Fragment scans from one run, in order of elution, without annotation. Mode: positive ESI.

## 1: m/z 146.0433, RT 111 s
Product m/z	intensity
84.9597	30
113.0378	22
120.0517	23
121.0213	21
126.0440	21
133.0279	28
135.0503	28
138.0476	24
142.0407	24
146.0424	100

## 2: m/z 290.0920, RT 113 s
Product m/z	intensity
91.0559	48
124.0947	63
136.0351	60
140.0703	55
184.0666	49
190.1420	77
231.0868	100
235.0728	57
250.1342	48
290.0951	77

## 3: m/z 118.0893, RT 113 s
Product m/z	intensity
94.9432	5
104.9395	12
118.0863	100

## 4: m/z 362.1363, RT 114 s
Product m/z	intensity
196.0898	14
222.0758	13
258.1187	14
270.0879	77
283.1698	12
288.0976	46
302.0767	15
302.1107	100
303.1191	36
362.1345	36

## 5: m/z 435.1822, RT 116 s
Product m/z	intensity
155.0740	11
160.0979	8
191.1136	10
206.0583	8
228.0085	8
261.0575	8
340.0126	7
390.1136	7
416.1539	8
435.1841	100

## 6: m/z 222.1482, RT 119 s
Product m/z	intensity
83.0509	7
116.0560	8
122.0966	16
135.0494	6
149.1352	6
170.9666	6
179.0909	6
182.9122	7
194.0502	10
222.1505	100

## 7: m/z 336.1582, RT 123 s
Product m/z	intensity
118.0315	83
246.0822	60
254.0925	64
263.1416	64
274.1283	62
276.1323	62
277.1320	85
288.1470	64
300.1378	100
305.9948	68

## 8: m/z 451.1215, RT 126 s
Product m/z	intensity
79.0530	11
105.0689	10
114.0572	10
149.0152	9
195.0635	11
221.0297	10
245.0769	10
432.9467	11
449.1918	31
451.1189	100

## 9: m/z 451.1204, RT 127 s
Product m/z	intensity
136.0394	7
209.0829	7
383.2659	7
392.0322	11
430.3002	8
434.2014	7
435.2339	7
449.1496	7
449.1841	15
451.1234	100

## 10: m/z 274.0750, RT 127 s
Product m/z	intensity
86.0938	8
95.0637	9
119.0182	100
142.0327	20
170.9626	9
172.0415	10
191.0393	21
221.9529	8
248.1939	12
252.9310	13

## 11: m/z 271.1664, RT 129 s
Product m/z	intensity
101.0633	8
121.0686	6
136.0772	20
137.0765	6
148.0774	6
182.1183	8
183.9846	7
235.1497	7
253.1400	7
271.1683	100

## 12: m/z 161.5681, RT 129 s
Product m/z	intensity
81.0711	9
91.0239	10
112.9431	7
126.0448	96
138.8611	8
139.0540	100
140.0529	9
145.0209	15
148.0554	40
152.0577	16

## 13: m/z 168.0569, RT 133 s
Product m/z	intensity
79.0552	5
84.9597	7
122.0399	4
126.0441	4
130.0473	5
139.0546	15
145.0172	6
148.0582	5
149.9652	4
168.0541	100

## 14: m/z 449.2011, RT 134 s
Product m/z	intensity
94.9067	10
124.9981	10
166.9984	10
236.8130	11
274.1517	12
346.1674	11
403.1795	12
411.9512	12
422.2749	12
449.1982	100

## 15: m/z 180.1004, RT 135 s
Product m/z	intensity
80.0510	10
119.0480	10
120.0509	7
129.0728	11
157.0295	8
162.1286	6
180.0992	100

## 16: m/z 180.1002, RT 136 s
Product m/z	intensity
120.0439	6
136.0405	6
139.0354	7
163.1341	6
178.1286	7
180.1016	100

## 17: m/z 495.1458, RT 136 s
Product m/z	intensity
180.0718	5
180.1007	22
181.1048	11
198.1129	5
338.0958	5
375.2007	12
376.2026	10
493.1618	6
493.2308	5
495.1471	100

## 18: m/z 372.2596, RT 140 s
Product m/z	intensity
89.0611	25
133.0878	44
177.1137	16
225.1650	17
251.1429	37
299.1588	33
311.1345	13
327.2061	81
341.1717	49
372.2603	100

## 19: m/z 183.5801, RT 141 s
Product m/z	intensity
126.0468	9
139.0534	44
145.0182	17
148.0574	15
152.0590	4
159.9682	4
161.0664	100
162.0658	3
163.0287	19
181.0401	18

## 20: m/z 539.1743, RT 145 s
Product m/z	intensity
126.1077	3
236.9685	3
243.0867	4
275.1187	4
418.1721	3
419.2331	12
435.2288	4
437.2383	5
537.2562	4
539.1755	100

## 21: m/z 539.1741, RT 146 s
Product m/z	intensity
121.0648	2
156.0866	2
193.0408	2
355.0974	2
419.2276	12
420.2294	3
437.2349	3
438.2451	2
490.0199	2
539.1740	100

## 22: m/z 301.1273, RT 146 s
Product m/z	intensity
89.0599	6
116.0628	7
124.9977	6
133.0866	7
135.0759	6
143.0858	7
156.0878	8
180.1053	6
243.1270	7
301.1265	100

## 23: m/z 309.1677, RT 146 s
Product m/z	intensity
83.0495	8
108.0466	13
111.0476	9
132.0790	9
135.8439	9
175.0843	8
183.2086	8
185.0833	10
203.0936	11
309.1683	100

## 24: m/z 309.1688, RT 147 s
Product m/z	intensity
84.0818	16
105.0674	10
180.1013	11
184.0559	9
188.1119	9
219.0926	11
233.1551	16
235.0730	11
236.0923	12
309.1695	100

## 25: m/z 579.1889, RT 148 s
Product m/z	intensity
205.0955	14
223.0270	10
234.0457	12
265.1797	10
277.0980	12
293.0139	100
294.0143	15
295.0238	11
319.1057	11
528.8329	11

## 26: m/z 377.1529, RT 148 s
Product m/z	intensity
170.0689	5
172.0887	14
198.0695	4
200.0818	6
214.0938	4
216.0797	9
243.0876	100
244.0928	7
359.1253	4
375.1841	4

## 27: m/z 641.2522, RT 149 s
Product m/z	intensity
89.0608	20
133.0868	25
156.0119	14
177.1128	13
221.1390	3
271.0325	11
327.1999	2
371.2281	100
372.2302	17
373.2336	2

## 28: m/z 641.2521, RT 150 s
Product m/z	intensity
89.0606	22
133.0867	23
156.0118	17
177.1130	13
221.1374	4
271.0319	19
272.0341	2
371.2280	100
372.2308	18
373.2321	3

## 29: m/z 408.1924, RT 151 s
Product m/z	intensity
349.1841	53
350.1860	9
408.1922	100

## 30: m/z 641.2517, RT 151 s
Product m/z	intensity
89.0609	15
133.0869	23
156.0126	10
177.1130	6
221.1365	3
271.0347	16
371.2284	100
372.1968	2
372.2321	18
373.2268	2

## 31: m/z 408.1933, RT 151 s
Product m/z	intensity
349.1845	61
350.1884	9
408.1925	100

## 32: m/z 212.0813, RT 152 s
Product m/z	intensity
98.0225	9
146.0443	9
161.0660	61
168.0541	9
177.0424	11
183.0800	27
203.0074	11
205.0183	9
207.0513	9
212.0806	100

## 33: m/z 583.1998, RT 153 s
Product m/z	intensity
205.0958	3
271.0312	4
293.0052	3
301.9549	3
463.2497	17
464.2601	3
481.2551	4
482.2693	3
484.2603	3
583.1981	100

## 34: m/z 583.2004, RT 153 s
Product m/z	intensity
241.0879	11
251.0834	4
293.0108	6
311.1943	5
329.0937	4
463.2558	8
474.1246	5
474.7807	4
483.2677	5
583.1994	100

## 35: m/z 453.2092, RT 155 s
Product m/z	intensity
86.0944	2
130.0899	3
220.0256	3
233.0721	3
281.1269	2
345.0736	2
409.0863	2
451.0970	2
451.2155	14
453.2097	100

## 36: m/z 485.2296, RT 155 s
Product m/z	intensity
180.1009	24
182.1174	17
271.1831	11
295.1581	17
296.1555	14
316.1779	12
423.2244	100
424.2332	22
465.2069	13
485.2297	16

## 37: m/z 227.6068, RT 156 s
Product m/z	intensity
139.0542	16
145.0172	10
161.0655	63
163.0285	20
181.0398	11
183.0782	43
189.0451	19
196.0845	9
205.0914	100
207.0549	69

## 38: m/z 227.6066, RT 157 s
Product m/z	intensity
139.0529	19
145.0167	25
161.0654	46
163.0272	23
181.0398	12
183.0794	46
189.0446	25
196.0895	12
205.0930	100
207.0549	52

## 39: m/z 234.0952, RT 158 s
Product m/z	intensity
126.0440	14
147.0381	21
161.0651	27
181.0401	11
183.0801	47
203.0750	18
205.0181	14
205.0878	20
207.0559	12
234.0928	100

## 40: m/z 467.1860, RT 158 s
Product m/z	intensity
97.0687	6
130.0553	5
175.0814	6
221.0723	5
233.0646	6
251.0768	6
407.1888	17
464.7560	5
465.1943	67
467.1892	100

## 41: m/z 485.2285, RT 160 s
Product m/z	intensity
180.1024	23
295.1585	13
350.1992	8
363.2069	10
423.2280	100
424.2298	25
439.2229	7
467.2183	43
468.2197	13
485.2285	33

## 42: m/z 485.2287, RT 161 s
Product m/z	intensity
180.1030	6
295.1564	4
423.2285	30
424.2325	9
467.2179	15
468.2206	4
481.2620	3
482.2656	100
483.2684	36
485.2292	11

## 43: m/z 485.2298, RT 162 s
Product m/z	intensity
180.1035	2
295.1572	2
423.2276	10
424.2333	2
467.2163	4
468.2216	1
481.2614	2
482.2659	100
483.2681	34
485.2302	2

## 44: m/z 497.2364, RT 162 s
Product m/z	intensity
111.0454	1
189.0928	1
195.0899	1
250.1246	1
277.0917	1
381.0904	1
434.3185	1
495.2411	7
495.6772	1
497.2353	100

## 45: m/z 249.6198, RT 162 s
Product m/z	intensity
145.0181	16
161.0656	22
163.0283	16
183.0792	24
189.0459	13
196.0881	8
205.0909	31
207.0548	31
227.1044	100
233.0721	27

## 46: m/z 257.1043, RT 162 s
Product m/z	intensity
89.0618	11
138.0340	9
147.0380	28
160.0472	27
177.9926	9
179.0012	28
205.0172	24
235.0916	25
249.0439	16
257.1074	100

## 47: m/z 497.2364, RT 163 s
Product m/z	intensity
393.2029	1
437.2354	12
438.2374	3
454.2032	1
494.3201	1
495.2413	96
497.2361	100

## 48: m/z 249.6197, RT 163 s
Product m/z	intensity
145.0168	17
161.0641	24
163.0288	33
181.0410	21
183.0789	22
189.0431	29
205.0915	41
207.0550	39
227.1061	100
233.0706	38

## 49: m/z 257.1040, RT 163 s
Product m/z	intensity
89.0607	9
138.0318	9
147.0374	27
160.0442	10
161.0442	15
182.0599	29
205.0166	19
227.1015	11
249.0447	25
257.1053	100

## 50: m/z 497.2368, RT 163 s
Product m/z	intensity
437.2368	13
438.2393	3
495.2416	100
497.2364	21

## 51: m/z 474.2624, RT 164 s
Product m/z	intensity
87.0451	3
89.0605	44
103.0397	5
133.0867	43
177.1126	20
221.1390	6
265.1663	3
415.2545	3
459.2806	100
460.2841	14

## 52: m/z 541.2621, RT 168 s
Product m/z	intensity
189.0461	1
258.0708	1
375.1416	1
393.1234	1
481.2567	3
535.7422	1
538.2939	1
539.2682	22
539.6752	1
541.2617	100

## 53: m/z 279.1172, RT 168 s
Product m/z	intensity
138.0332	32
147.0397	61
148.0421	13
160.0463	23
179.0042	22
204.0777	20
205.0188	26
235.0952	16
257.0971	15
279.1158	100

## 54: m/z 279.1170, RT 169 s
Product m/z	intensity
89.0615	36
138.0314	41
147.0379	49
160.0473	73
161.0448	34
178.9995	35
182.0590	54
183.0783	41
205.0204	33
279.1181	100

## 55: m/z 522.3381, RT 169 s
Product m/z	intensity
89.0605	43
133.0867	49
134.0894	3
177.1134	20
221.1391	6
503.3065	100
504.3109	20
505.3098	4
520.3331	89
522.3383	6

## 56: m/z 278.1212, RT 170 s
Product m/z	intensity
138.0325	17
147.0376	24
159.0516	34
160.0475	29
161.0631	16
181.0382	17
183.0833	24
203.0792	17
205.0953	21
278.1189	100

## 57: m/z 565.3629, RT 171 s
Product m/z	intensity
87.0449	7
89.0604	56
133.0868	61
134.0916	6
177.1128	22
221.1385	6
547.3334	100
548.3358	25
549.3359	7
565.3628	45

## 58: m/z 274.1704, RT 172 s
Product m/z	intensity
80.0548	50
89.0606	100
90.0618	7
102.0670	22
124.0821	39
133.0865	80
155.0981	11
164.1052	7
177.1138	48
265.1713	6

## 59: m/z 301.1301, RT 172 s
Product m/z	intensity
89.0615	22
138.0310	21
147.0391	59
160.0467	37
182.0620	53
204.0704	46
205.0168	27
249.0455	20
293.0701	25
301.1312	100

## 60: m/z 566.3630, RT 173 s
Product m/z	intensity
89.0606	38
133.0866	40
177.1129	16
221.1386	5
293.1443	4
547.3328	66
548.3353	16
549.3390	4
564.3593	100
566.3657	6

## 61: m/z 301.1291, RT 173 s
Product m/z	intensity
89.0624	20
138.0342	24
147.0388	85
160.0470	34
182.0595	15
204.0729	30
205.0154	23
248.0392	13
249.0434	28
301.1318	100

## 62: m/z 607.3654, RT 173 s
Product m/z	intensity
89.0610	19
133.0884	34
177.1105	11
221.1421	11
265.1603	7
293.1436	11
309.1969	7
547.3331	100
548.3358	28
605.2708	8

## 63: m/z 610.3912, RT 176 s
Product m/z	intensity
87.0446	2
89.0606	21
133.0867	24
177.1129	10
221.1391	3
591.3593	45
592.3629	13
593.3649	3
608.3858	100
610.3920	7

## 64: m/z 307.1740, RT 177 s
Product m/z	intensity
89.0612	100
133.0873	98
136.0792	15
144.0775	73
164.0718	42
166.0911	71
177.1153	48
188.1051	28
263.1135	13
283.1787	13

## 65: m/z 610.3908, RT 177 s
Product m/z	intensity
87.0449	3
89.0606	30
133.0864	30
177.1127	12
221.1384	3
591.3586	45
592.3615	12
593.3658	3
608.3853	100
610.3906	6

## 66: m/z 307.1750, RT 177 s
Product m/z	intensity
89.0604	100
133.0849	58
144.0777	36
166.0911	42
177.1122	22
188.1043	15
193.0660	12
221.1363	10
263.1147	8
307.1708	42

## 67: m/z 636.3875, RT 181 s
Product m/z	intensity
87.0451	9
89.0607	75
131.0712	8
133.0867	100
177.1130	45
221.1377	19
265.1660	13
309.1909	8
353.2166	9
636.3900	40

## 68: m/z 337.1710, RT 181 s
Product m/z	intensity
89.0604	19
133.0867	15
144.0774	5
166.0906	6
177.1130	8
188.1025	5
207.0541	5
315.1582	5
329.1870	6
337.1708	100

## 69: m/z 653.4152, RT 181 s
Product m/z	intensity
87.0449	6
89.0604	53
131.0715	4
133.0869	57
177.1125	26
221.1392	6
635.3846	96
636.3879	32
637.3902	8
653.4145	100

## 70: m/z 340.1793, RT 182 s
Product m/z	intensity
89.0598	2
133.0850	3
134.0915	1
144.0773	1
166.0905	1
177.1119	1
214.1045	1
337.6706	1
338.1739	6
340.1796	100

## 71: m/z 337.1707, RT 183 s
Product m/z	intensity
89.0606	16
133.0864	13
144.0770	11
166.0916	13
188.1052	7
207.0549	7
210.1180	6
315.1595	10
329.1839	6
337.1703	100

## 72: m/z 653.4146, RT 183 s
Product m/z	intensity
87.0449	7
89.0604	53
131.0719	4
133.0867	63
177.1124	25
221.1384	8
635.3844	100
636.3883	32
637.3885	7
653.4150	99

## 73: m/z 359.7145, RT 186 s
Product m/z	intensity
89.0605	100
133.0870	53
144.0769	46
166.0906	50
177.1119	29
188.1040	54
210.1163	26
232.1295	16
351.2027	40
351.7014	16

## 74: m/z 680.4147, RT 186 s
Product m/z	intensity
87.0454	14
89.0604	80
131.0702	10
133.0867	100
175.0981	8
177.1131	49
221.1386	20
265.1646	17
309.1904	13
680.4153	54

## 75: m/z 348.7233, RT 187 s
Product m/z	intensity
80.0553	15
89.0607	100
102.0687	15
133.0873	68
155.0999	19
166.0901	13
177.1132	41
180.1025	16
199.1278	11
221.1402	11

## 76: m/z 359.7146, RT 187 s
Product m/z	intensity
89.0608	100
133.0867	70
144.0771	51
166.0913	69
177.1121	24
188.1048	51
210.1165	24
232.1308	23
337.1674	16
351.2016	39

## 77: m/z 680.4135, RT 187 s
Product m/z	intensity
89.0607	72
131.0715	10
133.0873	100
177.1125	46
221.1389	16
265.1667	13
309.1896	9
353.2158	11
635.3826	8
680.4136	41

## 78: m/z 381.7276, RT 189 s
Product m/z	intensity
89.0609	100
133.0869	81
144.0781	28
166.0916	41
177.1132	37
188.1035	40
210.1177	24
232.1306	26
362.7248	12
373.2148	37

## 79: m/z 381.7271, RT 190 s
Product m/z	intensity
89.0603	100
133.0869	93
144.0792	36
166.0917	73
177.1136	50
188.1053	50
210.1177	24
232.1315	20
373.2148	58
373.7147	20

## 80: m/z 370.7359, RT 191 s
Product m/z	intensity
89.0601	100
102.0685	8
103.0399	11
124.0800	13
133.0875	80
144.0787	10
155.1006	23
177.1128	56
199.1254	14
221.1409	19

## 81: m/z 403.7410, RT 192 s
Product m/z	intensity
89.0603	100
133.0867	91
144.0776	28
166.0899	42
177.1132	46
188.1052	38
210.1168	23
232.1321	20
395.2268	54
395.7322	20

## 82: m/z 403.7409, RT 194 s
Product m/z	intensity
89.0607	100
133.0864	68
144.0775	28
166.0914	37
177.1127	40
188.1029	34
210.1173	18
384.2377	18
395.2260	50
395.7261	19

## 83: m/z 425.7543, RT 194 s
Product m/z	intensity
89.0604	100
133.0876	86
144.0786	24
166.0906	21
177.1129	40
188.1032	35
210.1162	31
221.1395	18
417.2431	41
417.7427	17

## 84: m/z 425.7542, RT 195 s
Product m/z	intensity
89.0607	100
133.0867	97
144.0778	27
166.0914	52
177.1122	42
188.1045	46
210.1186	42
221.1406	28
232.1285	23
417.2404	44

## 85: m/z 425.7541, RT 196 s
Product m/z	intensity
89.0607	100
133.0868	84
144.0773	29
166.0907	31
177.1123	52
188.1052	43
210.1165	22
232.1305	28
417.2409	75
417.7451	21

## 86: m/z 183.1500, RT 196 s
Product m/z	intensity
85.0645	10
95.0519	5
136.0765	6
140.0735	4
141.0781	5
141.9562	6
156.1390	100
164.0701	11
165.0942	7
183.1511	63

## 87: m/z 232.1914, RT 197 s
Product m/z	intensity
88.0786	10
115.0720	4
120.0616	5
121.1051	5
131.0526	5
150.1430	6
186.1465	7
186.1841	22
214.1789	8
232.1923	100

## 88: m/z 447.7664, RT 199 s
Product m/z	intensity
89.0605	100
133.0868	81
144.0782	41
166.0910	28
177.1125	50
188.1035	23
210.1188	24
232.1289	19
254.1446	22
439.2563	53

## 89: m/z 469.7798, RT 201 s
Product m/z	intensity
89.0612	98
133.0869	100
144.0774	25
166.0914	35
177.1130	50
188.1045	36
210.1176	34
232.1321	26
450.2739	25
461.2693	48

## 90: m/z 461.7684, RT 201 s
Product m/z	intensity
89.0606	100
133.0871	92
134.0905	17
144.0779	30
166.0894	41
177.1126	34
188.1068	25
210.1189	18
221.1397	20
265.1655	15

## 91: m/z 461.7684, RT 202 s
Product m/z	intensity
89.0611	100
133.0857	71
144.0776	30
155.0996	17
166.0896	28
177.1126	64
188.1030	29
199.1269	17
210.1145	11
221.1377	11

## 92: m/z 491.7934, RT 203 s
Product m/z	intensity
89.0607	100
133.0870	85
166.0895	38
177.1127	40
188.1045	26
210.1190	41
232.1314	30
480.8051	27
483.2809	82
483.7830	49

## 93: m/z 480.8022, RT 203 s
Product m/z	intensity
89.0609	83
133.0867	100
144.0776	10
155.0985	16
177.1121	43
199.1237	16
221.1412	13
265.1668	17
472.2911	10
479.2488	32

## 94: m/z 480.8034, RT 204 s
Product m/z	intensity
89.0603	71
133.0868	100
144.0785	27
155.1008	24
166.0921	17
177.1124	57
188.1032	26
199.1254	26
210.1183	18
221.1387	41

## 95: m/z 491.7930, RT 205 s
Product m/z	intensity
89.0606	96
133.0859	100
134.0884	21
166.0910	27
177.1141	68
188.1032	39
221.1390	32
232.1297	28
472.2935	22
483.2816	52

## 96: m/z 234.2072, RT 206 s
Product m/z	intensity
95.0859	2
118.0899	2
121.0613	2
157.0762	3
161.1406	3
174.0975	2
183.9702	2
186.1863	41
194.9384	2
234.2077	100

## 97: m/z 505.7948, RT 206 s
Product m/z	intensity
87.0450	13
89.0607	97
133.0870	100
144.0791	17
166.0907	25
177.1126	55
188.1030	20
210.1150	14
221.1409	18
232.1303	15

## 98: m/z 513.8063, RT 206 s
Product m/z	intensity
89.0604	89
133.0867	100
166.0899	28
177.1133	38
210.1204	21
254.1442	20
502.8167	27
505.2934	70
505.7928	32
513.8035	38

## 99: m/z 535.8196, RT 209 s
Product m/z	intensity
89.0598	100
133.0858	87
166.0932	22
177.1125	60
188.1042	22
193.0462	21
232.1323	22
524.8309	19
527.3101	52
527.8095	29

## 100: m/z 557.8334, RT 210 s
Product m/z	intensity
89.0606	65
133.0871	100
177.1124	67
221.1373	31
232.1324	22
254.1472	24
546.8477	25
549.3217	61
549.8249	38
557.8379	72

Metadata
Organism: Homo sapiens
Acquired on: maXis
Study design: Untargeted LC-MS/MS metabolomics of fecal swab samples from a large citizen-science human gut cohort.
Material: feces
Extract: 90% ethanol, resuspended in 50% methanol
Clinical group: unhealthy (not otherwise specified)
Project: AmericanGut3K dataset
